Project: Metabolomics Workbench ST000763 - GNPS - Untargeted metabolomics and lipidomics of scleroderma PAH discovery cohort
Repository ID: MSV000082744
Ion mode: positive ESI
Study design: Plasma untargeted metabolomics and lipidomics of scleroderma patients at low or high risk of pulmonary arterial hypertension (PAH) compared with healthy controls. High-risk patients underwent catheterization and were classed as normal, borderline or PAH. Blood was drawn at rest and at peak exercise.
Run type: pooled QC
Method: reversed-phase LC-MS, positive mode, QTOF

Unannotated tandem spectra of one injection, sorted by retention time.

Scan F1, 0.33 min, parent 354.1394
Strong, 50-100%: 131.0277. Medium, 10-50%: 247.1063; 337.0981. Weak, 0-10%: 59.0490; 189.0672; 265.1163; 317.0424; 337.1347.

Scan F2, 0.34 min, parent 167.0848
Strong, 50-100%: 152.0547; 165.0619. Medium, 10-50%: 151.0489. Weak, 0-10%: 115.0483; 128.0565; 141.0647; 164.0537.

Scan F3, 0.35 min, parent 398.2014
Strong, 50-100%: 398.1998. Medium, 10-50%: 115.0397; 131.0341; 173.0798; 231.1194; 247.1158; 321.1155; 338.1444. Weak, 0-10%: 320.1362; 363.1414.

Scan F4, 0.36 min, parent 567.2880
Strong, 50-100%: 567.2840. Medium, 10-50%: 217.1082; 260.9285; 262.9247; 284.9742; 402.8797; 403.0637; 433.2058; 484.8810; 484.9466.

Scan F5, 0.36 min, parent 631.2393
Strong, 50-100%: 299.1380; 631.2385. Medium, 10-50%: 284.9719; 302.9459; 315.0960; 450.9714; 466.9503; 512.2110; 513.2081; 548.9505.

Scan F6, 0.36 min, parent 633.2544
Strong, 50-100%: 633.2451. Medium, 10-50%: 299.1381. Weak, 0-10%: 255.1127; 284.9721; 292.8745; 301.1146; 315.1362; 333.1459; 427.1470; 615.2543.

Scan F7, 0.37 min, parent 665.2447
Strong, 50-100%: 315.1315; 443.1417; 529.2077; 647.2311. Medium, 10-50%: 300.9455; 333.1047; 485.0539; 501.0300; 587.2142; 605.2367.

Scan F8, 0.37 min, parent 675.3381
Strong, 50-100%: 495.1756; 615.2390. Medium, 10-50%: 276.8987; 292.8776; 511.0950; 511.1555; 511.2525; 575.1896; 639.1469; 657.1680.

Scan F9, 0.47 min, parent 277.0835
Strong, 50-100%: 277.0849. Medium, 10-50%: 232.0707. Weak, 0-10%: 157.0227; 158.0064; 167.0734; 217.0404; 217.0776; 219.1782; 259.1395; 260.1493.

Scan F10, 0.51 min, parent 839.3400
Strong, 50-100%: 453.1671. Medium, 10-50%: 425.1360; 839.3405.

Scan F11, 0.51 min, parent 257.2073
Strong, 50-100%: 164.0798; 196.9530. Medium, 10-50%: 98.9762; 106.0375; 131.0821; 163.0759; 166.0719; 173.1292; 240.1335; 257.2079.

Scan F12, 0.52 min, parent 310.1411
Strong, 50-100%: 310.1433. Medium, 10-50%: 250.1758; 293.1766. Weak, 0-10%: 101.0601; 148.1092; 209.0851; 237.1143; 265.1778; 293.1419; 293.1989.

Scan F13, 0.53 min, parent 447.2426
Strong, 50-100%: 447.2476. Medium, 10-50%: 133.0652; 430.1877. Weak, 0-10%: 59.0642; 327.0851; 387.1742; 388.1926; 411.2954; 429.1875; 429.2947.

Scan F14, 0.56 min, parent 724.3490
Strong, 50-100%: 310.1410; 724.3422. Medium, 10-50%: 437.1941. Weak, 0-10%: 310.2324; 415.2078; 438.1936; 453.1646.

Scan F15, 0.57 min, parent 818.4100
Strong, 50-100%: 415.2111. Medium, 10-50%: 119.0854; 387.1800; 404.2062; 432.2380; 818.4111. Weak, 0-10%: 135.0799; 281.1376.

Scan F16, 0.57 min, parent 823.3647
Strong, 50-100%: 437.1934. Medium, 10-50%: 409.1618; 823.3663.

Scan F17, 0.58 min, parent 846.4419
Strong, 50-100%: 415.2101; 432.2365. Medium, 10-50%: 119.0853; 281.1383; 846.4391. Weak, 0-10%: 135.0804; 295.1178; 397.2010.

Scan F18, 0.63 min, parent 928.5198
Strong, 50-100%: 514.3164. Medium, 10-50%: 513.1783; 514.1823. Weak, 0-10%: 415.2115; 868.3669.

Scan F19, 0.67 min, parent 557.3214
Strong, 50-100%: 143.1171; 143.1543; 557.3245. Medium, 10-50%: 497.2052. Weak, 0-10%: 84.0814; 229.0545; 363.1287; 437.1904; 453.1484.

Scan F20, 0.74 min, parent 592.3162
Strong, 50-100%: 592.3156. Medium, 10-50%: 451.1650; 493.2135. Weak, 0-10%: 100.1128; 178.1235; 331.1285; 387.1956; 395.1000; 433.1580; 512.4162.

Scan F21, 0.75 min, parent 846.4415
Strong, 50-100%: 415.2106. Medium, 10-50%: 119.0856; 281.1386; 432.2374; 846.4407. Weak, 0-10%: 135.0807; 295.1181; 397.2015.

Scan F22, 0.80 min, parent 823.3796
Strong, 50-100%: 437.1934; 823.3792. Medium, 10-50%: 409.1740.

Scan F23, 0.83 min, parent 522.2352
Strong, 50-100%: 449.1489. Medium, 10-50%: 337.0231; 393.0862; 522.2396. Weak, 0-10%: 260.9913; 437.1954; 505.2128.

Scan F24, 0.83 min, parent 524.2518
Strong, 50-100%: 451.1644. Medium, 10-50%: 331.1303; 395.1021; 524.2532. Weak, 0-10%: 377.0916; 387.1939; 433.1544; 507.2296.

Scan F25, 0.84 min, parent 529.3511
Strong, 50-100%: 473.1447. Medium, 10-50%: 100.1129; 409.1745; 430.2323. Weak, 0-10%: 101.1157; 119.0864; 416.2165; 429.2271; 469.1315; 494.3815.

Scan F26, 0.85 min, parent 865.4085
Strong, 50-100%: 451.2091. Medium, 10-50%: 437.1938; 451.1520; 453.1676; 865.4140.

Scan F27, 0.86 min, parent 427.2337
Strong, 50-100%: 427.2344. Medium, 10-50%: 59.0632; 410.3240. Weak, 0-10%: 100.1102; 119.0863; 133.0851; 283.1746; 373.3060; 386.1142; 391.3234.

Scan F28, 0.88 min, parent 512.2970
Strong, 50-100%: 512.3007. Medium, 10-50%: 100.1133; 413.1949; 495.2183. Weak, 0-10%: 279.1230; 283.1781; 327.2039; 435.1604; 452.1689; 453.1715.

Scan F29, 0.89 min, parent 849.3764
Strong, 50-100%: 435.1693; 437.1917; 849.3764. Weak, 0-10%: 415.2137; 416.2138; 417.2191; 418.2198; 433.2392; 434.2399; 453.1670.

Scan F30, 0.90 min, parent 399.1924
Strong, 50-100%: 343.1293; 399.1942. Medium, 10-50%: 119.0843; 227.0445; 287.0704; 338.9664. Weak, 0-10%: 235.1480; 256.9635; 283.1071; 299.1660.

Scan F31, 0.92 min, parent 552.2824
Strong, 50-100%: 451.1643; 552.2833. Medium, 10-50%: 331.1275; 387.1945; 395.1040; 433.1558; 496.2236. Weak, 0-10%: 377.0920; 517.3909; 535.3968.

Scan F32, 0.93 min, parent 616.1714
Strong, 50-100%: 616.1755. Medium, 10-50%: 557.1620. Weak, 0-10%: 459.2809; 465.1830; 498.1351; 543.1461; 599.2543; 599.4355.

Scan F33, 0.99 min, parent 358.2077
Strong, 50-100%: 341.0950. Medium, 10-50%: 58.0683; 256.9635. Weak, 0-10%: 59.0626; 98.9753; 119.0821; 129.0698; 165.0704; 313.1356; 323.2533.

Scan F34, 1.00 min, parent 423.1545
Strong, 50-100%: 423.1572. Weak, 0-10%: 176.0203; 214.9838; 289.1461; 346.0266; 349.0873; 350.0971; 350.1120; 406.1550; 406.1671.

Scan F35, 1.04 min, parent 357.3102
Strong, 50-100%: 59.0634; 340.1770; 357.3112. Medium, 10-50%: 227.0444; 228.0498; 283.1042; 284.1124. Weak, 0-10%: 88.1123; 100.1087; 189.1368.

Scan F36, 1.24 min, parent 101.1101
Strong, 50-100%: 101.1123. Medium, 10-50%: 55.0574; 56.0607; 59.0651; 84.0918. Weak, 0-10%: 54.0434; 60.0489; 83.0849.

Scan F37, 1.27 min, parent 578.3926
Strong, 50-100%: 520.3387. Medium, 10-50%: 184.0731; 578.3919. Weak, 0-10%: 502.3289.

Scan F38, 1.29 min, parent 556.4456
Strong, 50-100%: 521.4172; 539.4302; 556.4426. Medium, 10-50%: 100.1136; 371.2273; 457.2623; 503.4087. Weak, 0-10%: 133.0853; 357.3524; 485.4011.

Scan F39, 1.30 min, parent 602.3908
Strong, 50-100%: 544.3400. Medium, 10-50%: 184.0733; 602.3927. Weak, 0-10%: 526.3314.

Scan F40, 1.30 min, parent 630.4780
Strong, 50-100%: 630.4792. Medium, 10-50%: 184.0743; 572.3353. Weak, 0-10%: 133.0865; 177.1121; 279.2371; 459.2813; 467.1960; 613.4460; 613.4768.

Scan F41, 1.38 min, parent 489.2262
Strong, 50-100%: 489.2221. Medium, 10-50%: 59.0628. Weak, 0-10%: 100.1119; 105.0700; 119.0876; 369.1682; 392.3383; 416.2289; 429.1442; 472.2769.

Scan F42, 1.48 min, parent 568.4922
Strong, 50-100%: 509.2632; 568.4918. Medium, 10-50%: 100.1133; 469.3919. Weak, 0-10%: 104.1071; 146.9810; 184.0750; 363.2890; 433.3697; 508.3353.

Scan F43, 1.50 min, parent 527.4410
Strong, 50-100%: 527.4397. Medium, 10-50%: 59.0633. Weak, 0-10%: 100.1134; 104.1084; 125.1040; 184.0748; 468.2785; 509.3028; 510.3238; 510.4023.

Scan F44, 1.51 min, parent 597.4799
Strong, 50-100%: 597.4750. Medium, 10-50%: 59.0641; 184.0742; 496.3409; 497.3463; 498.3455; 535.2876. Weak, 0-10%: 104.1098; 535.3098; 580.3181.

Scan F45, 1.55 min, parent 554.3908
Strong, 50-100%: 496.3395. Medium, 10-50%: 184.0736; 554.3931. Weak, 0-10%: 478.3294.

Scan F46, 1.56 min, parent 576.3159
Strong, 50-100%: 435.1692; 477.2158; 576.3205. Medium, 10-50%: 229.0025; 518.3226. Weak, 0-10%: 100.1123; 165.0311; 183.0417; 379.1074; 459.2493.

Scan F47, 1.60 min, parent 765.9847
Strong, 50-100%: 518.3203. Medium, 10-50%: 459.2460; 765.9849.

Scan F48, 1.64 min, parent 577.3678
Strong, 50-100%: 577.3676. Medium, 10-50%: 436.1712; 478.2219. Weak, 0-10%: 100.1116; 183.0417; 229.0022; 230.0045; 380.1081; 435.1692; 477.2153.

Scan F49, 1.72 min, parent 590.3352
Strong, 50-100%: 435.1687; 491.2289; 590.3347. Medium, 10-50%: 229.0011. Weak, 0-10%: 100.1124; 165.0304; 183.0405; 379.1075; 510.4359.

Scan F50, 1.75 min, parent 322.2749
Strong, 50-100%: 322.2713. Medium, 10-50%: 239.1469; 239.1582; 262.9845; 280.2122; 281.1761; 305.2638. Weak, 0-10%: 151.0905; 287.1847; 305.1851.

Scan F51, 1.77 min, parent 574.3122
Strong, 50-100%: 557.2906; 574.3137. Medium, 10-50%: 100.1134; 119.0864; 421.2018; 423.2245. Weak, 0-10%: 184.0728; 289.1497; 454.1363; 556.3882.

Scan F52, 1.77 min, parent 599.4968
Strong, 50-100%: 319.1941; 599.4950. Weak, 0-10%: 59.0627.

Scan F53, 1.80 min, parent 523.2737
Strong, 50-100%: 184.0735; 505.3484. Medium, 10-50%: 104.1079; 185.0765. Weak, 0-10%: 86.0976; 105.1113; 124.9999; 340.2944; 521.6927.

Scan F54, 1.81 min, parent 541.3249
Strong, 50-100%: 541.3290. Medium, 10-50%: 504.3452. Weak, 0-10%: 104.1068; 219.1742; 505.4289; 506.4309; 511.7907; 523.3589; 523.4369; 524.4481.

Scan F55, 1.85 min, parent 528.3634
Strong, 50-100%: 528.3599. Medium, 10-50%: 469.2872; 487.1988. Weak, 0-10%: 104.1077; 133.0871; 327.2018; 328.2030; 329.2102; 425.2599; 511.4102.

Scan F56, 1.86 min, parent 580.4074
Strong, 50-100%: 522.3560. Medium, 10-50%: 184.0730; 580.4022. Weak, 0-10%: 504.3427.

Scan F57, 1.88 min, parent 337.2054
Strong, 50-100%: 319.1925. Medium, 10-50%: 151.0950; 152.0993; 320.2852. Weak, 0-10%: 89.0585; 185.0017; 236.1354; 238.1502; 238.1659; 279.0851.

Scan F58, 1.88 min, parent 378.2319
Strong, 50-100%: 319.1934. Medium, 10-50%: 279.0925; 378.2288. Weak, 0-10%: 100.1126; 201.0449; 256.9675; 295.1803; 337.1717; 343.0728.

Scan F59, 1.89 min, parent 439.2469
Strong, 50-100%: 319.1943. Medium, 10-50%: 379.2159; 439.2472. Weak, 0-10%: 135.0807; 207.1011; 263.1256.

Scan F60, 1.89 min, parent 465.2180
Strong, 50-100%: 235.1468. Medium, 10-50%: 197.0743; 213.0507; 220.1234; 237.1637; 259.0125; 281.1073; 313.1356; 331.1467; 465.2235.
